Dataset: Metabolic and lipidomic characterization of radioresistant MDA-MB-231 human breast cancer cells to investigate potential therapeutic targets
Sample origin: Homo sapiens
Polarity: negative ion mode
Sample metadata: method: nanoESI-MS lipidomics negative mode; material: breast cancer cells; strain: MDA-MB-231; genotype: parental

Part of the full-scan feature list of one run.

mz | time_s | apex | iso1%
764.4 | 91 | 1.9e3 | -
667.2 | 91 | 1.9e3 | -
588.1 | 91 | 3.8e3 | -
534.1 | 91 | 3.0e3 | -
1066.5 | 91 | 2.9e3 | -
556.6 | 91 | 2.9e3 | -
626.4 | 91 | 2.3e3 | -
550.5 | 91 | 2.2e3 | -
597.9 | 91 | 2.0e3 | -
509.8 | 91 | 2.0e3 | -
1012.5 | 91 | 2.0e3 | -
620.0 | 91 | 1.9e3 | -
863.7 | 92 | 4.7e3 | -
551.1 | 92 | 3.2e3 | -
630.1 | 92 | 2.0e3 | -
1064.6 | 92 | 2.0e3 | -
812.7 | 92 | 1.9e3 | -
1036.5 | 92 | 1.8e3 | -
538.1 | 92 | 5.0e3 | -
592.2 | 92 | 4.5e3 | -
863.4 | 92 | 2.4e3 | -
831.2 | 92 | 1.9e3 | -
568.2 | 92 | 4.8e3 | 42
861.6 | 92 | 3.0e3 | -
1041.5 | 92 | 2.1e3 | -
773.7 | 92 | 2.0e3 | -
612.0 | 92 | 4.0e3 | -
589.4 | 92 | 2.8e3 | -
805.7 | 92 | 2.7e3 | -
791.5 | 92 | 2.6e3 | -
832.4 | 92 | 2.5e3 | 74
888.8 | 92 | 2.4e3 | 60
804.4 | 92 | 2.3e3 | -
776.7 | 92 | 2.3e3 | -
832.5 | 92 | 2.2e3 | 85
750.6 | 92 | 1.9e3 | -
622.1 | 92 | 1.9e3 | -
583.8 | 92 | 4.5e3 | -
759.3 | 92 | 4.3e3 | -
593.7 | 92 | 3.6e3 | -
888.6 | 92 | 3.1e3 | 78
550.3 | 92 | 3.0e3 | -
776.6 | 92 | 2.6e3 | -
792.5 | 92 | 2.3e3 | -
716.6 | 92 | 2.2e3 | -
1066.8 | 92 | 2.0e3 | -
819.7 | 92 | 1.9e3 | -
835.4 | 92 | 3.0e3 | -
590.0 | 92 | 2.8e3 | -
774.5 | 92 | 2.3e3 | -
560.6 | 92 | 4.8e3 | -
785.1 | 92 | 3.5e3 | -
534.6 | 92 | 4.9e3 | -
807.6 | 92 | 4.2e3 | -
606.2 | 93 | 2.7e3 | -
809.6 | 93 | 2.6e3 | -
511.1 | 93 | 4.2e3 | 50
617.1 | 93 | 3.1e3 | -
576.1 | 93 | 3.1e3 | -
558.3 | 93 | 2.8e3 | -
633.2 | 93 | 2.1e3 | -
722.6 | 93 | 1.9e3 | 66
789.6 | 93 | 4.5e3 | -
630.8 | 93 | 2.5e3 | -
749.6 | 93 | 2.0e3 | -
580.7 | 93 | 2.0e3 | -
605.9 | 93 | 1.9e3 | -
595.9 | 93 | 4.1e3 | -
556.6 | 93 | 2.8e3 | -
619.1 | 93 | 2.6e3 | -
774.5 | 93 | 2.3e3 | -
837.5 | 93 | 2.2e3 | -
507.1 | 93 | 2.2e3 | -
512.1 | 93 | 2.1e3 | -
621.2 | 93 | 1.8e3 | -
548.0 | 93 | 1.8e3 | -
587.8 | 93 | 3.4e3 | -
556.8 | 93 | 3.4e3 | -
598.1 | 93 | 2.8e3 | -
776.6 | 93 | 2.3e3 | -
607.6 | 93 | 3.1e3 | -
597.1 | 93 | 3.1e3 | -
718.8 | 93 | 2.9e3 | -
591.0 | 93 | 2.8e3 | -
1040.4 | 93 | 2.4e3 | -
634.1 | 93 | 2.0e3 | -
509.1 | 93 | 4.8e3 | -
557.5 | 93 | 2.2e3 | -
552.6 | 93 | 1.9e3 | -
631.7 | 93 | 1.8e3 | -
596.3 | 94 | 4.9e3 | -
509.0 | 94 | 4.9e3 | -
616.1 | 94 | 4.9e3 | -
886.6 | 94 | 4.8e3 | -
835.4 | 94 | 3.3e3 | -
580.9 | 94 | 2.4e3 | -
806.1 | 94 | 2.2e3 | -
1037.7 | 94 | 1.9e3 | -
748.6 | 94 | 4.7e3 | -
568.1 | 94 | 4.5e3 | -
550.1 | 94 | 3.6e3 | -
805.5 | 94 | 2.9e3 | -
622.1 | 94 | 2.1e3 | -
787.7 | 94 | 4.9e3 | -
606.8 | 94 | 4.2e3 | -
812.4 | 94 | 2.7e3 | -
617.9 | 94 | 2.6e3 | -
719.6 | 94 | 2.5e3 | 59
1067.0 | 94 | 2.2e3 | -
777.5 | 94 | 2.2e3 | -
1064.0 | 94 | 2.0e3 | -
637.1 | 94 | 2.0e3 | -
648.2 | 94 | 1.9e3 | -
577.9 | 94 | 3.4e3 | -
624.0 | 94 | 2.5e3 | 61
746.6 | 94 | 2.3e3 | -
748.2 | 94 | 2.3e3 | -
1063.4 | 94 | 2.0e3 | -
818.5 | 94 | 3.8e3 | 69
836.6 | 94 | 3.4e3 | -
510.0 | 94 | 2.6e3 | -
640.1 | 94 | 2.4e3 | -
887.6 | 94 | 5.0e3 | -
591.8 | 94 | 3.1e3 | -
632.6 | 94 | 2.8e3 | -
640.4 | 94 | 2.5e3 | -
862.6 | 94 | 2.4e3 | -
626.0 | 94 | 2.3e3 | -
750.5 | 94 | 2.3e3 | -
721.6 | 94 | 2.1e3 | -
722.6 | 94 | 2.1e3 | -
508.2 | 94 | 2.0e3 | -
1038.7 | 94 | 2.0e3 | -
859.7 | 94 | 2.0e3 | -
792.6 | 94 | 2.0e3 | -
615.7 | 94 | 4.7e3 | 60
612.2 | 94 | 4.5e3 | -
535.8 | 94 | 4.3e3 | -
580.2 | 94 | 3.9e3 | -
758.1 | 94 | 3.5e3 | -
510.2 | 94 | 2.8e3 | -
538.7 | 94 | 2.7e3 | -
579.2 | 94 | 2.4e3 | -
598.3 | 94 | 2.3e3 | -
1015.6 | 94 | 2.1e3 | 54
1012.6 | 94 | 1.9e3 | -
1070.7 | 94 | 1.8e3 | -
718.6 | 94 | 4.0e3 | -
579.1 | 94 | 3.1e3 | -
883.6 | 94 | 2.3e3 | 62
833.2 | 94 | 2.2e3 | -
550.0 | 95 | 3.2e3 | -
790.3 | 95 | 3.0e3 | -
889.6 | 95 | 2.3e3 | -
804.5 | 95 | 2.1e3 | -
749.8 | 95 | 1.8e3 | -
567.4 | 95 | 3.6e3 | -
614.2 | 95 | 3.2e3 | -
864.0 | 95 | 3.0e3 | -
810.0 | 95 | 2.1e3 | -
716.6 | 95 | 2.1e3 | 53
808.1 | 95 | 4.7e3 | -
836.7 | 95 | 2.5e3 | -
643.1 | 95 | 1.9e3 | -
540.2 | 95 | 3.3e3 | -
624.2 | 95 | 2.1e3 | -
834.2 | 95 | 1.9e3 | -
834.4 | 95 | 3.3e3 | -
508.5 | 95 | 2.4e3 | -
569.1 | 95 | 1.9e3 | -
1040.7 | 95 | 3.0e3 | 53
633.1 | 95 | 2.5e3 | -
568.9 | 95 | 2.0e3 | -
1068.6 | 95 | 1.9e3 | 83
582.8 | 95 | 4.7e3 | -
761.0 | 95 | 4.4e3 | -
861.8 | 95 | 1.9e3 | -
840.4 | 95 | 1.8e3 | -
1060.1 | 95 | 1.8e3 | 99
560.6 | 95 | 5.1e3 | -
583.4 | 95 | 4.6e3 | -
552.1 | 95 | 3.5e3 | -
590.1 | 95 | 3.4e3 | -
589.0 | 95 | 3.3e3 | -
613.4 | 95 | 3.0e3 | -
615.1 | 95 | 2.3e3 | -
744.6 | 95 | 2.2e3 | -
773.6 | 95 | 1.9e3 | -
578.2 | 96 | 4.6e3 | -
807.1 | 96 | 3.2e3 | -
551.0 | 96 | 2.8e3 | -
911.6 | 96 | 2.2e3 | -
844.5 | 96 | 2.0e3 | -
569.5 | 96 | 1.8e3 | -
534.3 | 96 | 2.7e3 | -
791.4 | 96 | 2.4e3 | 59
1064.8 | 96 | 2.1e3 | -
750.5 | 96 | 2.0e3 | -
622.1 | 96 | 2.0e3 | -
766.6 | 96 | 1.9e3 | -
1038.3 | 96 | 1.8e3 | 94
610.9 | 96 | 5.0e3 | -
539.1 | 96 | 4.5e3 | -
588.1 | 96 | 4.4e3 | -
833.6 | 96 | 2.8e3 | -
599.7 | 96 | 2.3e3 | -
806.2 | 96 | 2.2e3 | -
1067.8 | 96 | 2.2e3 | -
835.6 | 96 | 4.6e3 | -
861.6 | 96 | 3.2e3 | -
596.6 | 96 | 4.2e3 | -
593.3 | 96 | 3.0e3 | -
631.1 | 96 | 2.4e3 | -
821.5 | 96 | 1.9e3 | 60
863.6 | 96 | 4.6e3 | -
582.3 | 96 | 3.9e3 | -
633.1 | 96 | 2.6e3 | -
775.6 | 96 | 2.5e3 | -
566.8 | 96 | 4.0e3 | -
718.6 | 96 | 3.6e3 | -
580.4 | 96 | 3.5e3 | -
589.7 | 96 | 2.3e3 | -
1041.2 | 96 | 2.3e3 | -
776.7 | 96 | 2.1e3 | -
512.3 | 96 | 2.1e3 | -
595.3 | 96 | 5.0e3 | -
632.1 | 96 | 2.6e3 | -
626.2 | 96 | 2.4e3 | -
552.5 | 96 | 2.4e3 | -
832.6 | 96 | 2.1e3 | -
862.7 | 96 | 1.8e3 | -
1062.7 | 96 | 1.8e3 | -
818.4 | 97 | 3.2e3 | -
748.4 | 97 | 3.1e3 | -
633.2 | 97 | 2.7e3 | -
598.2 | 97 | 2.6e3 | -
837.6 | 97 | 2.5e3 | -
597.3 | 97 | 2.9e3 | -
784.3 | 97 | 2.6e3 | -
757.7 | 97 | 2.5e3 | -
718.9 | 97 | 1.9e3 | -
553.1 | 97 | 1.9e3 | -
582.6 | 97 | 4.4e3 | -
807.5 | 97 | 4.3e3 | -
509.5 | 97 | 3.5e3 | -
759.1 | 97 | 2.9e3 | -
666.2 | 97 | 2.0e3 | -
602.1 | 97 | 2.0e3 | -
812.3 | 97 | 1.9e3 | -
552.2 | 97 | 2.9e3 | -
806.3 | 97 | 2.6e3 | -
615.1 | 97 | 2.6e3 | -
630.7 | 97 | 2.4e3 | -
1086.6 | 97 | 1.9e3 | -
808.3 | 97 | 3.9e3 | -
576.1 | 97 | 3.1e3 | -
617.7 | 97 | 2.4e3 | -
719.6 | 97 | 2.1e3 | -
722.6 | 97 | 2.1e3 | 72
766.5 | 97 | 2.0e3 | -
619.1 | 97 | 1.9e3 | -
622.9 | 97 | 1.9e3 | -
641.3 | 97 | 1.8e3 | -
818.5 | 97 | 3.3e3 | 79
889.7 | 97 | 3.0e3 | -
775.7 | 97 | 2.4e3 | -
1066.6 | 97 | 2.2e3 | -
1069.2 | 97 | 2.0e3 | 63
549.5 | 97 | 2.0e3 | -
721.6 | 97 | 1.9e3 | -
568.3 | 97 | 4.8e3 | -
805.6 | 97 | 2.8e3 | -
883.6 | 97 | 2.5e3 | -
746.6 | 97 | 2.3e3 | -
862.7 | 97 | 2.2e3 | -
507.0 | 97 | 2.1e3 | -
579.1 | 98 | 2.7e3 | -
1014.6 | 98 | 2.0e3 | -
582.3 | 98 | 4.7e3 | -
590.2 | 98 | 3.8e3 | -
557.0 | 98 | 3.8e3 | -
630.9 | 98 | 3.6e3 | -
790.2 | 98 | 3.3e3 | -
588.6 | 98 | 2.9e3 | -
626.3 | 98 | 2.3e3 | -
624.3 | 98 | 2.3e3 | -
1041.7 | 98 | 2.1e3 | 78
886.6 | 98 | 4.0e3 | -
550.3 | 98 | 2.7e3 | -
749.6 | 98 | 2.5e3 | -
809.4 | 98 | 3.1e3 | -
774.6 | 98 | 2.6e3 | -
776.6 | 98 | 2.3e3 | -
649.1 | 98 | 1.9e3 | -
838.5 | 98 | 1.8e3 | -
597.4 | 98 | 3.1e3 | -
864.6 | 98 | 3.1e3 | -
538.5 | 98 | 2.8e3 | -
533.3 | 98 | 2.5e3 | -
750.6 | 98 | 2.5e3 | -
1039.6 | 98 | 2.1e3 | 101
636.3 | 98 | 1.8e3 | -
811.5 | 98 | 1.8e3 | -
538.9 | 98 | 4.5e3 | -
807.3 | 98 | 3.7e3 | -
640.0 | 98 | 2.9e3 | -
834.9 | 98 | 2.4e3 | -
649.2 | 98 | 1.9e3 | -
534.1 | 98 | 2.7e3 | -
597.2 | 98 | 2.7e3 | -
722.5 | 98 | 2.1e3 | 67
508.2 | 98 | 2.0e3 | -
844.3 | 98 | 1.9e3 | -
1064.2 | 98 | 1.8e3 | -
608.0 | 98 | 4.7e3 | -
569.2 | 98 | 3.0e3 | -
792.4 | 98 | 1.8e3 | -
628.2 | 98 | 1.8e3 | -
568.4 | 99 | 4.5e3 | 38
595.7 | 99 | 3.1e3 | -
804.5 | 99 | 2.6e3 | -
732.6 | 99 | 2.3e3 | -
831.5 | 99 | 2.2e3 | -
864.9 | 99 | 2.3e3 | 86
1060.9 | 99 | 1.9e3 | 61
790.5 | 99 | 3.7e3 | -
888.7 | 99 | 2.9e3 | -
589.2 | 99 | 2.9e3 | -
831.8 | 99 | 2.4e3 | -
816.5 | 99 | 2.0e3 | -
631.7 | 99 | 1.9e3 | -
777.5 | 99 | 1.9e3 | 79
558.4 | 99 | 3.5e3 | -
534.2 | 99 | 3.3e3 | -
592.2 | 99 | 4.1e3 | -
718.7 | 99 | 2.9e3 | -
540.0 | 99 | 2.3e3 | 48
748.1 | 99 | 2.2e3 | -
716.6 | 99 | 1.9e3 | 63
609.6 | 99 | 4.6e3 | -
576.2 | 99 | 3.5e3 | -
511.3 | 99 | 3.3e3 | -
863.3 | 99 | 2.2e3 | -
484.3 | 99 | 2.2e3 | -
577.3 | 99 | 3.1e3 | -
551.0 | 99 | 3.0e3 | -
591.4 | 99 | 2.1e3 | -
596.2 | 99 | 4.7e3 | -
511.1 | 99 | 4.4e3 | -
620.9 | 99 | 2.4e3 | -
549.1 | 99 | 2.3e3 | -
1014.6 | 99 | 2.1e3 | -
775.4 | 99 | 2.1e3 | -
630.0 | 99 | 2.0e3 | -
509.0 | 100 | 4.8e3 | -
558.4 | 100 | 4.2e3 | -
607.1 | 100 | 4.1e3 | -
612.6 | 100 | 3.4e3 | -
618.1 | 100 | 3.2e3 | -
750.6 | 100 | 2.5e3 | -
883.7 | 100 | 2.2e3 | -
812.4 | 100 | 2.0e3 | -
759.8 | 100 | 5.1e3 | -
863.8 | 100 | 4.4e3 | -
758.2 | 100 | 3.9e3 | -
615.7 | 100 | 3.3e3 | -
567.2 | 100 | 4.0e3 | -
642.0 | 100 | 2.2e3 | 59
614.3 | 100 | 3.4e3 | -
553.3 | 100 | 2.1e3 | -
609.7 | 100 | 4.3e3 | -
784.9 | 100 | 3.2e3 | -
581.2 | 100 | 2.9e3 | -
642.2 | 100 | 2.8e3 | 38
552.4 | 100 | 2.7e3 | -
600.2 | 100 | 2.6e3 | -
626.1 | 100 | 2.3e3 | -
790.0 | 100 | 2.0e3 | -
484.2 | 100 | 2.0e3 | -
816.4 | 100 | 1.8e3 | 75
887.7 | 100 | 4.6e3 | -
789.5 | 100 | 4.2e3 | -
861.6 | 100 | 2.9e3 | -
819.6 | 100 | 2.3e3 | -
1041.6 | 100 | 2.3e3 | 58
624.0 | 100 | 2.0e3 | 62
1012.6 | 100 | 1.9e3 | -
612.5 | 100 | 4.5e3 | -
613.0 | 100 | 3.5e3 | -
863.7 | 100 | 4.5e3 | -
550.2 | 100 | 3.8e3 | -
577.1 | 100 | 2.9e3 | -
791.6 | 100 | 2.7e3 | -
776.6 | 100 | 2.5e3 | -
598.2 | 101 | 2.7e3 | -
885.2 | 101 | 4.0e3 | -
836.5 | 101 | 3.6e3 | -
718.5 | 101 | 3.4e3 | -
807.0 | 101 | 2.8e3 | -
834.6 | 101 | 2.7e3 | -
